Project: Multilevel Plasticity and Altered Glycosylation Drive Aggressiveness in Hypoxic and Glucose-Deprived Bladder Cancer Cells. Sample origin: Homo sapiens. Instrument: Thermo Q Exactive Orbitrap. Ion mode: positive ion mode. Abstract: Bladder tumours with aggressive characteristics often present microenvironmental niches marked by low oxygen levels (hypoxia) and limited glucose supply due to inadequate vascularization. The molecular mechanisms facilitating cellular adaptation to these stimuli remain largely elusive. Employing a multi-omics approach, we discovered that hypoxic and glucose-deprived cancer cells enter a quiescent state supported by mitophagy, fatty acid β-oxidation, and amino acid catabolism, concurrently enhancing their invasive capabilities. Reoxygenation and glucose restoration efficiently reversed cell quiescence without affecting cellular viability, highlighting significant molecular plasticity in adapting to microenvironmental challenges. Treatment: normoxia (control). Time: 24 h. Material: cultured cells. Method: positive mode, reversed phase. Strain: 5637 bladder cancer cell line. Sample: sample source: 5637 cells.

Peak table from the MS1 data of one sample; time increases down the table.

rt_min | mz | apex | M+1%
0.86 | 382.8654 | 1.1e5 | -
0.86 | 284.8887 | 1.1e5 | -
0.86 | 97.0290 | 1.1e5 | -
0.86 | 139.0202 | 6.7e4 | -
0.86 | 127.0215 | 6.4e4 | -
0.88 | 152.0567 | 3.6e5 | -
0.88 | 368.0289 | 3.6e5 | -
0.88 | 386.0468 | 3.1e5 | -
0.88 | 189.1234 | 2.8e5 | -
0.88 | 450.0318 | 2.8e5 | -
0.88 | 141.0658 | 2.3e5 | -
0.88 | 277.1029 | 2.1e5 | -
0.88 | 144.1019 | 1.8e5 | -
0.88 | 140.0113 | 1.1e5 | -
0.88 | 170.1175 | 1.0e5 | -
0.90 | 115.0757 | 3.1e5 | -
0.90 | 136.1121 | 2.5e5 | -
0.90 | 136.0307 | 1.8e5 | -
0.90 | 104.1344 | 1.7e5 | -
0.90 | 83.0610 | 8.7e4 | -
0.92 | 128.1436 | 3.0e5 | -
0.92 | 136.0160 | 1.8e5 | -
0.92 | 117.1025 | 1.2e5 | -
0.94 | 229.9067 | 2.5e5 | -
0.94 | 163.9559 | 1.3e5 | -
0.94 | 256.8899 | 1.1e5 | -
0.94 | 194.8898 | 8.7e4 | -
0.94 | 130.1591 | 7.9e4 | -
0.94 | 91.0548 | 7.1e4 | -
0.94 | 159.1168 | 7.0e4 | -
0.96 | 115.9578 | 3.8e5 | -
0.96 | 291.9067 | 2.7e5 | -
0.96 | 171.9595 | 2.5e5 | -
0.96 | 156.9841 | 1.9e5 | -
0.96 | 141.0064 | 1.7e5 | -
0.96 | 99.0139 | 1.7e5 | -
0.96 | 203.0067 | 1.5e5 | -
0.96 | 233.9596 | 1.5e5 | -
0.96 | 275.9345 | 1.5e5 | -
0.96 | 251.8886 | 1.4e5 | -
